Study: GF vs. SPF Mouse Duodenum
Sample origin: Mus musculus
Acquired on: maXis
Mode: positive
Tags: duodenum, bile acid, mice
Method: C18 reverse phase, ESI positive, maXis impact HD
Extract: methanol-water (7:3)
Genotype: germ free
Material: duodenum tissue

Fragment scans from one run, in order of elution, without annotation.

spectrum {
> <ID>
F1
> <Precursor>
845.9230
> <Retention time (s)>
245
191.098  11;
229.156  15;
243.157  11;
244.128  100;
245.129  15;
291.145  11;
455.181  12;
515.232  11;
551.690  13;
576.251  10;
576.814  15;
621.558  11;
671.837  13;
748.352  11;
756.159  12;
783.415  15;
784.400  11;
837.422  21
}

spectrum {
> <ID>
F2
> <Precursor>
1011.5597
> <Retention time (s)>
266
168.062  7;
250.106  8;
315.186  7;
331.951  9;
353.244  9;
450.422  7;
460.241  8;
462.263  22;
478.259  33;
480.275  82;
481.277  23;
484.297  9;
496.271  100;
497.275  28;
498.288  75;
499.291  13;
602.853  7;
1011.557  11
}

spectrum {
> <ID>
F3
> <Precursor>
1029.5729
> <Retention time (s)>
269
460.251  6;
462.269  13;
463.269  7;
478.261  20;
479.265  12;
480.277  46;
481.280  12;
496.273  100;
497.273  34;
498.281  24;
499.288  6;
514.283  22;
515.288  13;
516.288  4;
517.289  8;
532.292  11;
1012.558  5;
1029.558  4
}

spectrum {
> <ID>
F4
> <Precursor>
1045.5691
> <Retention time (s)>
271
126.023  11;
460.257  12;
462.260  11;
478.260  100;
478.323  10;
479.264  33;
480.276  19;
496.271  95;
497.276  18;
512.271  10;
514.284  54;
515.286  29;
516.287  17;
518.255  9;
520.259  11;
532.296  31;
533.299  13;
536.272  16
}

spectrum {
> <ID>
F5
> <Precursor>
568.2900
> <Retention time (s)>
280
84.048  39;
133.105  36;
136.066  32;
221.116  34;
229.177  34;
294.183  31;
295.289  34;
319.236  32;
511.283  33;
516.179  42;
518.296  53;
532.271  88;
550.274  55;
551.194  43;
552.206  44;
554.236  45;
566.316  40;
568.284  100
}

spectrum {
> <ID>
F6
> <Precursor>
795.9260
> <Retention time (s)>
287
337.254  27;
369.291  8;
462.267  100;
462.359  8;
463.265  53;
464.273  13;
480.277  76;
480.340  11;
481.279  54;
498.289  74;
499.288  25;
500.292  11;
516.297  44;
518.308  19;
521.268  8;
536.250  9;
538.280  43;
539.285  23
}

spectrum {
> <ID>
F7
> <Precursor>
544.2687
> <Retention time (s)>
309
95.082  14;
126.026  14;
171.867  17;
189.018  16;
202.172  15;
205.159  13;
253.190  15;
255.214  14;
283.294  17;
288.129  14;
362.174  14;
365.237  14;
371.173  18;
393.304  21;
443.304  16;
526.461  15;
538.248  25;
544.269  100
}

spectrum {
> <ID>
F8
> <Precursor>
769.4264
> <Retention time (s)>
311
136.068  8;
231.104  8;
245.049  10;
245.071  8;
251.098  8;
286.145  8;
412.212  9;
446.894  8;
459.803  9;
464.283  100;
465.284  40;
482.291  18;
483.305  10;
500.301  8;
500.337  13;
522.281  28;
523.283  14;
544.257  11
}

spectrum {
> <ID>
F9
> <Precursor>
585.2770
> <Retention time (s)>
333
132.102  7;
160.123  9;
187.167  7;
215.136  7;
241.072  8;
255.206  8;
297.121  10;
298.127  7;
385.185  7;
433.266  7;
440.146  7;
465.695  7;
487.301  8;
509.298  7;
519.206  8;
567.270  16;
583.266  12;
585.276  100
}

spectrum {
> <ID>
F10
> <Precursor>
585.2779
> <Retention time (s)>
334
86.096  15;
136.073  11;
172.013  11;
197.130  13;
251.085  14;
289.146  13;
299.220  12;
311.029  11;
318.218  14;
383.233  11;
405.199  14;
438.992  11;
494.350  12;
506.320  14;
549.254  14;
567.276  17;
583.270  11;
585.277  100
}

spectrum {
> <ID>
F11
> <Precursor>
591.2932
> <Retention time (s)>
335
136.078  14;
142.937  14;
147.062  14;
165.089  15;
185.125  13;
203.066  13;
286.128  14;
329.974  13;
350.650  14;
363.113  13;
431.345  14;
492.165  14;
504.925  13;
529.759  13;
573.269  13;
577.317  13;
585.330  13;
591.293  100
}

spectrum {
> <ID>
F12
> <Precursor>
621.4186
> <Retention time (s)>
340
104.105  10;
155.088  9;
204.187  10;
221.198  9;
244.106  9;
259.143  10;
269.997  9;
308.958  10;
338.211  9;
354.192  9;
454.457  12;
458.092  11;
465.250  9;
527.315  9;
561.159  9;
573.998  9;
603.226  10;
621.419  100
}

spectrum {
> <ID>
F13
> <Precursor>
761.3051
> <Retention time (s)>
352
132.079  15;
138.051  14;
153.121  14;
170.148  19;
279.848  15;
299.138  100;
300.137  24;
316.009  15;
348.038  14;
369.986  14;
413.245  14;
475.169  35;
476.175  16;
557.407  15;
608.387  16;
671.219  14;
727.874  14;
758.693  15
}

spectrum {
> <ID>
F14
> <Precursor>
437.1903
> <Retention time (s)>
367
163.148  11;
184.946  15;
186.985  14;
201.161  13;
205.076  12;
212.113  12;
237.077  11;
261.992  12;
269.158  14;
273.112  13;
280.051  13;
283.163  12;
303.123  12;
309.034  13;
317.194  12;
348.253  12;
369.382  15;
437.195  100
}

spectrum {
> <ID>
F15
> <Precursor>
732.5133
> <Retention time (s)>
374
117.094  15;
117.111  16;
136.080  14;
143.118  16;
175.132  21;
188.022  15;
202.123  14;
230.152  13;
300.298  20;
314.114  14;
318.301  100;
319.301  21;
375.123  13;
413.661  13;
425.153  17;
437.194  22;
590.360  13;
595.118  14
}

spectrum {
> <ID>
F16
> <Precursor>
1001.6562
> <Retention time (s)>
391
104.106  8;
184.073  67;
361.270  10;
385.273  11;
386.279  7;
478.292  16;
482.322  39;
483.323  11;
502.288  7;
520.340  100;
521.345  48;
522.343  10;
526.291  14;
527.292  11;
544.340  10;
566.315  12;
568.342  10;
1001.649  23
}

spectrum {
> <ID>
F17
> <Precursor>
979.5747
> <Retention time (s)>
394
184.090  9;
337.275  14;
338.272  10;
361.273  10;
409.371  11;
452.982  7;
478.290  43;
479.300  26;
480.302  14;
484.274  18;
485.283  9;
500.273  21;
501.281  9;
502.292  100;
503.298  19;
504.299  9;
520.337  20;
543.329  15
}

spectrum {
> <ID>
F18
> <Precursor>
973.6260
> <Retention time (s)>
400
104.108  28;
124.997  13;
184.073  16;
227.174  10;
453.199  10;
469.277  12;
480.346  11;
496.335  49;
502.324  15;
508.348  14;
509.366  10;
518.323  61;
519.324  44;
520.339  100;
521.345  24;
542.317  11;
706.402  10;
753.453  12
}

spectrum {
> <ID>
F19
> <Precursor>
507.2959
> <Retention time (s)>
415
104.105  45;
184.072  100;
193.958  13;
241.026  18;
327.292  15;
337.274  52;
339.289  27;
457.198  30;
461.251  17;
475.213  34;
476.213  18;
476.772  28;
478.327  32;
491.179  18;
493.222  18;
496.336  31;
497.338  20;
505.326  15
}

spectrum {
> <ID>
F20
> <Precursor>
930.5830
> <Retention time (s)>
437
216.062  4;
339.281  4;
341.305  100;
342.308  23;
482.323  29;
483.326  6;
484.328  5
}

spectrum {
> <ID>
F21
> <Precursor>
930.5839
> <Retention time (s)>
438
341.304  100;
342.306  33;
343.306  4;
482.325  31;
483.319  12;
484.322  5;
558.347  5
}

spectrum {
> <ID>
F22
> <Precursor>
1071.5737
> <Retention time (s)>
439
104.102  11;
175.113  13;
344.254  15;
395.186  11;
469.323  12;
471.255  53;
472.247  29;
473.289  15;
487.276  12;
489.276  15;
496.319  11;
546.360  13;
548.291  11;
550.375  13;
591.241  13;
623.314  100;
624.319  45;
713.286  12
}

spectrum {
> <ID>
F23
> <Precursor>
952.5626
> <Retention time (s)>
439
117.098  15;
154.931  12;
177.097  11;
217.078  11;
461.249  23;
461.259  18;
471.245  27;
496.347  15;
503.201  13;
504.304  100;
504.429  11;
505.307  33;
506.664  13;
508.213  11;
623.319  18;
646.307  14;
777.551  14;
915.065  11
}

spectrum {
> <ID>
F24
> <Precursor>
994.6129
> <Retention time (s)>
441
219.139  7;
341.306  20;
401.714  7;
443.252  7;
471.255  20;
487.276  14;
488.280  11;
524.371  10;
544.126  7;
546.352  100;
546.484  7;
547.357  39;
548.297  39;
548.350  22;
549.299  30;
559.367  7;
615.277  7;
976.000  7
}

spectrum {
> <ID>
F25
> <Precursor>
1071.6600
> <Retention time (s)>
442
181.080  9;
184.078  14;
354.297  15;
482.320  13;
508.290  10;
508.335  10;
524.365  31;
525.377  22;
543.395  10;
546.217  10;
546.354  100;
547.358  31;
548.299  97;
548.342  21;
549.302  43;
550.300  11;
550.358  10;
570.285  20
}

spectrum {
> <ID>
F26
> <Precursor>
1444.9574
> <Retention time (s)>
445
464.315  4;
482.324  100;
483.327  33;
484.332  6;
963.642  32;
964.645  18;
965.650  13
}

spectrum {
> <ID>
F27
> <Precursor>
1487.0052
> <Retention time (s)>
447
104.105  6;
184.088  6;
294.859  4;
524.371  100;
524.504  5;
525.374  37;
526.374  11;
1005.692  8;
1006.689  5
}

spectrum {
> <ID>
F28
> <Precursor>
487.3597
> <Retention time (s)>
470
129.097  15;
149.138  20;
155.008  15;
155.085  17;
183.121  16;
242.290  20;
276.008  12;
294.330  12;
299.035  12;
315.162  12;
329.046  13;
339.213  12;
344.875  12;
357.202  12;
443.270  19;
468.003  13;
483.267  14;
487.359  100
}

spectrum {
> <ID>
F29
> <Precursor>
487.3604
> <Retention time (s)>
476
98.985  12;
170.971  9;
171.981  9;
181.154  11;
187.984  9;
203.015  9;
256.156  11;
259.988  11;
271.983  11;
307.875  10;
308.814  15;
326.056  10;
326.157  15;
337.282  11;
351.070  13;
417.414  10;
479.267  10;
487.358  100
}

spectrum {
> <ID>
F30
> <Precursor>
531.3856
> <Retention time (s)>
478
90.066  17;
141.069  14;
145.969  12;
155.011  14;
174.094  13;
183.045  12;
205.011  13;
213.162  12;
257.112  18;
270.121  12;
290.211  12;
304.102  18;
341.303  13;
343.189  12;
361.207  12;
374.204  13;
495.987  13;
531.388  100
}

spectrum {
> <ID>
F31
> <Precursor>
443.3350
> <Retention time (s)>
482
95.086  10;
112.992  7;
116.066  11;
126.037  8;
131.003  9;
139.001  8;
167.002  10;
179.140  7;
185.055  11;
215.050  7;
249.149  9;
259.130  7;
314.270  7;
315.264  7;
337.235  8;
352.178  7;
395.289  10;
443.335  100
}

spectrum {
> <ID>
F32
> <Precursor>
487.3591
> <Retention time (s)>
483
86.096  10;
97.099  12;
121.094  15;
145.058  13;
147.088  14;
170.001  12;
188.071  12;
193.159  12;
202.059  11;
209.038  11;
227.081  10;
242.287  13;
258.165  11;
311.215  12;
339.293  13;
452.222  11;
466.425  15;
487.359  100
}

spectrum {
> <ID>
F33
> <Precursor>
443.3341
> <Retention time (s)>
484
81.070  14;
91.052  9;
109.102  11;
112.992  10;
125.883  12;
147.043  11;
157.007  9;
165.087  11;
173.026  14;
239.243  12;
245.118  13;
292.271  9;
311.142  8;
314.281  14;
360.173  13;
382.324  9;
399.276  8;
443.335  100
}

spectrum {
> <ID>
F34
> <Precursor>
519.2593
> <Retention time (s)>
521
104.105  17;
140.068  14;
142.093  10;
159.053  10;
171.101  11;
176.986  17;
184.073  20;
234.084  10;
236.963  10;
244.172  10;
245.983  10;
264.282  11;
313.272  13;
453.232  10;
458.678  10;
459.247  12;
516.569  10;
519.260  100
}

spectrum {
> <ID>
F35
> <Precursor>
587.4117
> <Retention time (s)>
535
146.979  10;
152.067  14;
172.083  10;
201.130  15;
240.024  12;
271.075  13;
301.151  11;
324.224  12;
375.123  10;
386.750  11;
387.282  12;
415.766  11;
429.748  11;
431.249  10;
476.324  10;
548.222  11;
566.529  12;
587.413  100
}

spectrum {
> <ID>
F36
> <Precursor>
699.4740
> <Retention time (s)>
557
79.872  6;
92.098  6;
157.098  8;
184.073  100;
186.123  7;
244.163  8;
273.191  7;
331.242  6;
355.071  6;
389.297  9;
391.319  6;
412.289  6;
507.851  6;
572.208  7;
585.378  6;
593.486  6;
696.383  6;
699.475  13
}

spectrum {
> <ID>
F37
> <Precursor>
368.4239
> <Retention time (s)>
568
95.069  11;
109.102  11;
151.005  10;
184.074  15;
185.176  11;
209.081  12;
225.096  14;
259.063  13;
279.233  10;
324.327  21;
324.372  15;
325.332  20;
325.385  12;
328.404  10;
334.284  15;
349.318  10;
350.333  10;
368.425  100
}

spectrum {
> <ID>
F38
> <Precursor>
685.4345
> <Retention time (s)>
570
80.946  6;
121.078  6;
123.115  7;
146.109  7;
184.073  13;
186.127  6;
217.087  6;
278.048  6;
282.277  9;
337.753  6;
371.157  7;
395.842  7;
405.323  6;
427.333  8;
430.961  6;
590.323  6;
666.459  7;
685.432  100
}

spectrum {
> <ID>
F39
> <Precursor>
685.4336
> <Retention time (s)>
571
115.072  5;
157.121  5;
183.812  4;
184.073  17;
258.100  5;
262.182  4;
282.812  4;
312.032  4;
366.149  4;
366.895  5;
406.460  5;
426.317  4;
447.285  4;
489.286  4;
502.297  4;
552.329  5;
683.438  6;
685.435  100
}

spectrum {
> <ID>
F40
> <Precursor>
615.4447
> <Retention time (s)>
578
147.098  12;
181.950  12;
203.127  13;
211.083  13;
226.946  14;
242.284  11;
279.958  15;
325.163  13;
326.300  12;
332.252  14;
411.296  17;
415.207  12;
426.979  13;
452.293  14;
559.158  13;
570.207  11;
612.886  13;
615.442  100
}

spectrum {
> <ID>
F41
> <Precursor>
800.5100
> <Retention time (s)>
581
123.124  13;
148.003  72;
171.099  14;
201.136  14;
337.271  13;
357.157  14;
385.267  16;
484.254  14;
485.253  16;
502.261  56;
503.262  18;
520.269  100;
520.325  16;
521.269  22;
538.283  19;
675.499  18;
782.505  16;
800.512  38
}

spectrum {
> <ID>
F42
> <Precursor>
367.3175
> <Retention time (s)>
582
91.057  16;
123.910  21;
133.096  23;
142.095  15;
149.096  17;
183.186  15;
184.169  20;
189.913  15;
207.094  15;
247.066  9;
278.851  10;
289.805  18;
293.137  15;
324.324  100;
325.327  20;
327.105  9;
349.322  11;
351.249  14
}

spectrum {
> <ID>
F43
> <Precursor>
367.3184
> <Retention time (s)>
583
85.079  28;
105.068  32;
107.087  29;
161.131  40;
173.130  28;
183.183  27;
184.882  24;
202.138  30;
223.109  31;
265.233  25;
290.008  30;
324.327  100;
324.369  22;
325.333  25;
329.234  21;
349.207  26;
352.234  23;
367.317  33
}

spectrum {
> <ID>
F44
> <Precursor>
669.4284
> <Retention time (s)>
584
87.043  15;
87.058  11;
99.076  9;
145.086  9;
157.127  10;
171.104  15;
189.130  10;
197.994  10;
200.122  16;
203.159  11;
204.128  9;
229.142  10;
391.252  11;
498.274  10;
632.177  9;
653.468  9;
667.393  12;
669.431  100
}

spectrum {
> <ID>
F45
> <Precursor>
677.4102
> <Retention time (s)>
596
133.100  15;
153.165  17;
187.148  15;
278.192  16;
309.265  14;
369.433  15;
408.749  15;
439.211  41;
457.335  16;
495.265  90;
535.816  15;
551.332  93;
552.344  35;
607.392  100;
608.391  20;
663.451  63;
664.460  24;
675.509  19
}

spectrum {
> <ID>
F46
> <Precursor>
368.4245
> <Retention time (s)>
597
80.947  7;
81.068  11;
81.106  8;
87.028  13;
167.167  13;
183.183  11;
184.193  9;
251.798  10;
257.083  7;
324.326  31;
324.365  8;
325.333  11;
325.404  9;
349.014  10;
349.315  7;
364.311  9;
365.253  7;
368.423  100
}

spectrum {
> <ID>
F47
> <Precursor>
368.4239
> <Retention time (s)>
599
87.034  7;
134.985  9;
136.166  9;
147.115  8;
151.110  8;
166.161  8;
183.186  8;
184.212  7;
197.063  7;
205.122  6;
218.227  11;
264.266  8;
324.322  18;
329.374  6;
353.395  6;
355.708  8;
366.180  6;
368.422  100
}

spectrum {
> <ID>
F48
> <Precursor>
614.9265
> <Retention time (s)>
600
97.930  55;
101.098  75;
157.122  53;
181.952  49;
206.140  49;
235.159  65;
255.117  53;
264.183  57;
290.340  50;
298.258  50;
310.233  60;
429.273  49;
473.345  57;
511.980  52;
594.173  54;
611.283  52;
611.894  100;
612.401  58
}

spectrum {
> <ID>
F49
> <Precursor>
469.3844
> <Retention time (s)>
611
99.001  13;
107.963  10;
140.076  15;
147.107  11;
154.081  14;
155.008  12;
155.087  12;
184.886  10;
195.164  14;
199.956  15;
215.254  13;
243.877  10;
283.260  13;
286.925  15;
303.066  13;
426.310  10;
467.542  13;
469.382  100
}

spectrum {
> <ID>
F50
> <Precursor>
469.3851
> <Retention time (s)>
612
96.921  12;
112.996  11;
127.014  10;
147.912  10;
155.003  11;
176.069  13;
183.062  14;
184.892  9;
214.104  10;
216.057  10;
219.136  13;
239.230  10;
287.165  10;
305.706  14;
466.524  10;
467.310  10;
467.529  10;
469.385  100
}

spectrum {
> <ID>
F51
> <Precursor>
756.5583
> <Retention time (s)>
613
86.096  8;
90.976  8;
100.085  10;
117.094  11;
119.153  9;
157.124  12;
184.074  11;
190.898  8;
235.162  11;
303.838  11;
456.879  8;
473.972  9;
475.285  8;
502.689  8;
551.327  8;
576.578  9;
679.832  8;
756.558  100
}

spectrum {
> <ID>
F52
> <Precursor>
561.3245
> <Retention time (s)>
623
122.980  12;
148.939  12;
282.278  12;
283.053  12;
290.225  12;
304.178  12;
307.105  12;
307.227  11;
311.310  11;
336.812  12;
344.790  11;
345.211  15;
358.157  13;
393.335  12;
536.350  16;
559.387  63;
559.513  43;
561.321  100
}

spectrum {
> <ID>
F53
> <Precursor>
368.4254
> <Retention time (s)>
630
95.081  5;
102.096  9;
124.109  8;
127.146  6;
158.112  9;
183.188  11;
204.064  10;
210.163  9;
225.165  9;
284.282  5;
303.136  5;
323.324  7;
324.326  29;
325.337  7;
326.333  7;
349.315  5;
357.393  5;
368.424  100
}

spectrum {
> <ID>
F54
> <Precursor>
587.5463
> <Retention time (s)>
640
140.079  7;
162.058  6;
165.933  7;
174.021  6;
184.890  11;
212.948  6;
221.000  9;
278.914  7;
292.991  7;
311.120  8;
342.770  7;
354.891  8;
402.941  7;
425.260  7;
470.155  7;
531.467  7;
585.453  18;
587.545  100
}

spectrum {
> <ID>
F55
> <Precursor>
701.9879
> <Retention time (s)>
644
56.024  31;
157.120  69;
176.064  28;
177.119  29;
198.875  27;
200.124  35;
205.193  27;
206.136  100;
215.163  45;
233.175  33;
235.155  30;
264.187  29;
371.904  30;
429.299  33;
475.012  27;
496.952  31;
559.516  30;
698.976  49
}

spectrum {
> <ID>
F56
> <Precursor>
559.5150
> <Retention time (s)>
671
89.992  8;
90.978  9;
134.024  11;
191.183  8;
216.917  16;
265.012  8;
314.206  9;
315.077  9;
321.136  9;
403.196  9;
455.244  8;
470.309  8;
502.426  10;
507.841  9;
513.383  9;
515.363  8;
557.467  14;
559.518  100
}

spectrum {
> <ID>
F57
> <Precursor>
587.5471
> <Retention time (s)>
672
176.033  7;
184.887  10;
216.919  7;
222.981  7;
226.951  8;
242.278  7;
279.925  7;
284.813  7;
300.298  7;
300.876  8;
313.706  7;
357.089  7;
369.287  8;
414.168  7;
426.327  7;
490.279  8;
527.438  6;
587.546  100
}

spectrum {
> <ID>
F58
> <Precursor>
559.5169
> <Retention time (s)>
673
140.911  10;
159.967  11;
176.060  9;
184.884  10;
191.030  12;
221.251  10;
234.257  11;
253.061  11;
259.095  10;
354.873  10;
399.231  11;
515.316  11;
516.333  9;
518.351  14;
520.793  9;
536.856  13;
557.445  14;
559.514  100
}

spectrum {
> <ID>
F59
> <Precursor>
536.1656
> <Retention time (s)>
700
148.999  18;
149.047  24;
167.054  22;
176.059  14;
176.080  17;
221.081  26;
262.247  13;
278.301  13;
281.050  36;
282.283  21;
283.284  15;
299.059  100;
300.060  24;
318.789  25;
362.960  14;
363.792  18;
381.799  18;
418.020  20
}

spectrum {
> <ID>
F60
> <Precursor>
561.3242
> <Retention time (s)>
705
98.042  14;
135.000  18;
172.041  11;
176.061  13;
207.108  14;
210.008  13;
226.949  14;
264.268  29;
282.281  21;
348.060  11;
390.113  13;
411.270  11;
457.321  11;
515.317  15;
516.318  24;
559.382  41;
559.516  73;
561.322  100
}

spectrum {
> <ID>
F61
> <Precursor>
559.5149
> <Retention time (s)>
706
80.945  19;
82.947  19;
140.899  18;
160.040  17;
167.998  24;
174.078  19;
186.996  16;
215.129  18;
264.262  23;
286.114  18;
290.909  19;
330.840  17;
388.978  17;
421.228  17;
441.304  19;
515.314  24;
557.359  17;
559.513  100
}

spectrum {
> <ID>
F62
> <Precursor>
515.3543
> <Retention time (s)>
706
80.945  19;
90.978  14;
91.053  16;
159.967  18;
162.048  15;
257.252  17;
284.979  14;
309.901  14;
325.823  18;
345.236  15;
354.823  19;
403.719  19;
411.267  16;
429.443  17;
469.309  15;
470.383  15;
487.347  18;
515.355  100
}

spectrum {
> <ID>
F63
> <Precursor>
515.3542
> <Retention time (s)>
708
120.989  16;
164.000  16;
175.040  12;
185.095  17;
186.904  14;
217.078  15;
280.867  12;
284.829  13;
324.888  15;
331.221  18;
336.798  12;
354.817  15;
363.788  13;
455.025  12;
475.416  12;
512.512  13;
513.511  13;
515.353  100
}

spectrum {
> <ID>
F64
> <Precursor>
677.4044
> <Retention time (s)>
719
112.897  12;
116.984  12;
131.031  12;
190.906  14;
229.912  11;
267.172  13;
279.951  14;
288.152  13;
344.228  12;
346.800  14;
371.165  15;
486.536  11;
489.350  11;
507.322  11;
551.325  12;
674.586  11;
675.456  13;
677.410  100
}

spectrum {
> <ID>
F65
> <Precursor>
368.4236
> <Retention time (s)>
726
93.068  10;
107.085  9;
107.965  10;
135.114  9;
138.020  9;
140.901  10;
149.106  10;
183.180  9;
184.895  11;
213.110  9;
308.901  9;
324.329  54;
324.378  11;
325.321  9;
329.219  11;
349.323  15;
352.849  10;
368.424  100
}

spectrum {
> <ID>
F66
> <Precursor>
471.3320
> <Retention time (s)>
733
135.026  20;
163.004  13;
164.919  16;
166.054  16;
277.103  12;
287.172  16;
301.143  10;
344.027  16;
357.143  11;
374.206  12;
391.348  11;
401.994  13;
427.261  13;
430.204  13;
436.299  13;
469.330  11;
469.383  11;
471.330  100
}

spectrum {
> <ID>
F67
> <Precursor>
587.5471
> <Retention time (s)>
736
90.974  12;
107.963  12;
134.020  13;
158.966  15;
198.019  12;
216.923  12;
216.950  13;
226.953  18;
227.199  14;
243.853  18;
246.939  13;
282.068  13;
316.862  14;
317.241  14;
345.233  13;
421.225  16;
469.708  14;
587.551  100
}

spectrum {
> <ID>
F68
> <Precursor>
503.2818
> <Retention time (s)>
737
82.985  10;
90.976  10;
136.974  9;
163.002  9;
184.888  20;
185.888  10;
209.113  10;
230.983  9;
241.103  10;
301.166  14;
354.981  9;
371.175  9;
371.257  11;
386.685  14;
458.286  16;
458.372  9;
501.434  10;
503.281  100
}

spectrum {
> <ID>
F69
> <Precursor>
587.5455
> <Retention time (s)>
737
90.979  24;
107.965  11;
110.024  12;
134.065  10;
162.051  12;
174.050  12;
176.067  12;
216.931  22;
226.949  16;
227.948  9;
242.844  11;
328.012  9;
352.890  10;
392.882  9;
417.967  10;
455.304  11;
489.848  9;
587.547  100
}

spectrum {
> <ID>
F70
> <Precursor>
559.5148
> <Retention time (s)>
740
90.978  18;
104.993  21;
147.122  17;
162.053  17;
164.918  18;
191.063  17;
216.916  18;
220.176  18;
226.952  21;
230.986  18;
296.911  18;
330.845  18;
429.489  18;
454.503  21;
511.032  19;
515.313  30;
557.435  17;
559.517  100
}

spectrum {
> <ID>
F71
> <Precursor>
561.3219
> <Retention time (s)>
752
131.999  13;
135.003  14;
160.030  15;
227.000  16;
270.035  16;
282.267  15;
295.873  16;
458.279  20;
496.096  14;
513.577  15;
515.321  20;
516.338  16;
520.152  16;
534.389  14;
559.324  14;
559.377  68;
559.516  100;
561.325  87
}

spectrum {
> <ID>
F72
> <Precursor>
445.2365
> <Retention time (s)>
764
95.082  11;
106.950  11;
107.962  14;
176.069  14;
183.066  11;
186.902  10;
210.052  13;
242.855  11;
277.047  10;
283.948  12;
341.191  25;
388.196  10;
399.234  26;
401.249  10;
422.087  11;
443.289  13;
443.331  11;
445.240  100
}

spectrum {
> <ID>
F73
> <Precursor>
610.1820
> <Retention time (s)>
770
135.005  24;
149.044  23;
167.055  24;
221.079  32;
222.081  20;
239.093  79;
240.089  44;
281.047  53;
285.007  44;
286.014  22;
299.061  49;
300.059  20;
355.069  100;
356.067  36;
357.065  38;
375.106  23;
415.036  43;
418.990  36
}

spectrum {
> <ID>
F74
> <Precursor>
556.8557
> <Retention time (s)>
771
89.067  36;
117.964  38;
134.081  35;
200.952  30;
216.921  100;
218.917  30;
226.950  56;
287.966  30;
319.005  31;
352.895  65;
363.207  29;
371.217  39;
376.834  31;
418.982  30;
421.228  32;
515.980  29;
553.843  30;
554.307  30
}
